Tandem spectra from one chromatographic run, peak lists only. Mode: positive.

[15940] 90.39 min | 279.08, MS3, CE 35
94.929: 7,
108.931: 15,
112.992: 6,
120.895: 8,
135.145: 9,
137.195: 6,
149.061: 5,
151.335: 6,
155.114: 7,
158.259: 5,
163.112: 18,
165.290: 5,
167.218: 6,
168.999: 27,
175.328: 7,
181.148: 17,
183.008: 17,
203.254: 13,
221.125: 52,
237.151: 15,
243.270: 31,
261.247: 100

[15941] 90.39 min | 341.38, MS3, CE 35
120.976: 22,
123.232: 8,
145.062: 12,
149.076: 14,
158.886: 11,
163.261: 6,
173.163: 34,
187.081: 13,
201.071: 15,
207.266: 5,
227.348: 7,
233.221: 40,
235.456: 5,
237.055: 6,
247.389: 18,
251.363: 38,
265.343: 5,
273.329: 9,
295.048: 7,
299.362: 13,
300.005: 6,
323.354: 100

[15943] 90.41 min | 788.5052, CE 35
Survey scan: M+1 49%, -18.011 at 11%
416.290: 3,
449.373: 4,
462.108: 4,
571.566: 3,
603.505: 8,
611.356: 8,
612.401: 18,
629.847: 15,
630.528: 17,
641.699: 3,
647.419: 5,
652.510: 43,
670.142: 20,
688.663: 3,
734.233: 9,
752.485: 47,
769.350: 9,
770.458: 100,
771.320: 9

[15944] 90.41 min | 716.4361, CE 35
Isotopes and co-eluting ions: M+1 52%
309.155: 3,
373.234: 5,
595.408: 18,
699.266: 100

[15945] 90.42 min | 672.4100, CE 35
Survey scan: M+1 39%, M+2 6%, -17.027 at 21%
551.197: 15,
655.199: 100

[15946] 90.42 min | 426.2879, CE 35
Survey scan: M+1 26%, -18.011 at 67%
201.094: 5,
215.177: 4,
242.299: 5,
244.749: 7,
256.236: 4,
257.015: 4,
267.033: 9,
297.269: 4,
315.266: 7,
336.768: 4,
338.291: 7,
342.124: 10,
349.430: 4,
357.217: 17,
380.341: 14,
390.196: 5,
390.801: 5,
393.019: 7,
394.280: 10,
408.088: 100,
408.873: 15,
417.132: 5

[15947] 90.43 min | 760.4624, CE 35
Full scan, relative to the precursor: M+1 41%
265.043: 10,
309.057: 3,
323.659: 9,
359.233: 6,
373.295: 7,
394.458: 4,
397.460: 4,
400.838: 5,
548.948: 4,
595.019: 3,
637.312: 6,
639.184: 11,
659.410: 3,
742.631: 13,
743.346: 100

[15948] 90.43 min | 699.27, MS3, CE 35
220.325: 6,
225.392: 5,
251.130: 19,
269.194: 18,
291.083: 8,
293.187: 6,
295.257: 7,
297.507: 6,
308.988: 11,
327.009: 5,
337.281: 7,
373.194: 23,
375.096: 7,
401.254: 30,
403.228: 9,
417.013: 15,
427.027: 7,
463.554: 7,
491.184: 6,
506.872: 8,
595.378: 100,
640.362: 16

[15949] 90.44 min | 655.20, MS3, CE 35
225.220: 4,
250.723: 3,
264.991: 6,
308.974: 13,
313.027: 5,
355.260: 8,
356.510: 6,
373.243: 31,
417.052: 16,
445.498: 4,
463.171: 11,
464.990: 9,
507.076: 11,
548.733: 7,
551.324: 100,
567.238: 5,
598.622: 9,
611.303: 6

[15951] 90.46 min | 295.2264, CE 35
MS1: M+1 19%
277.201: 100

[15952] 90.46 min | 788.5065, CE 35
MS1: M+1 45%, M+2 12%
287.023: 3,
448.802: 4,
529.180: 8,
611.529: 8,
612.605: 8,
626.340: 8,
629.591: 4,
630.447: 12,
646.569: 10,
651.930: 7,
652.570: 34,
670.381: 39,
712.483: 4,
727.450: 5,
734.700: 8,
744.530: 3,
752.087: 35,
752.690: 26,
769.475: 17,
770.473: 100,
771.435: 12

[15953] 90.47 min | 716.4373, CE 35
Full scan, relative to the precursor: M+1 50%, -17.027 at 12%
403.208: 3,
595.197: 9,
655.416: 3,
699.225: 100

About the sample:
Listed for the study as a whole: food metagenome, blank sample
Acquired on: LTQ-FT (Thermo Fisher Scientific)
This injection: food: Tofu; organism: food metagenome
Study: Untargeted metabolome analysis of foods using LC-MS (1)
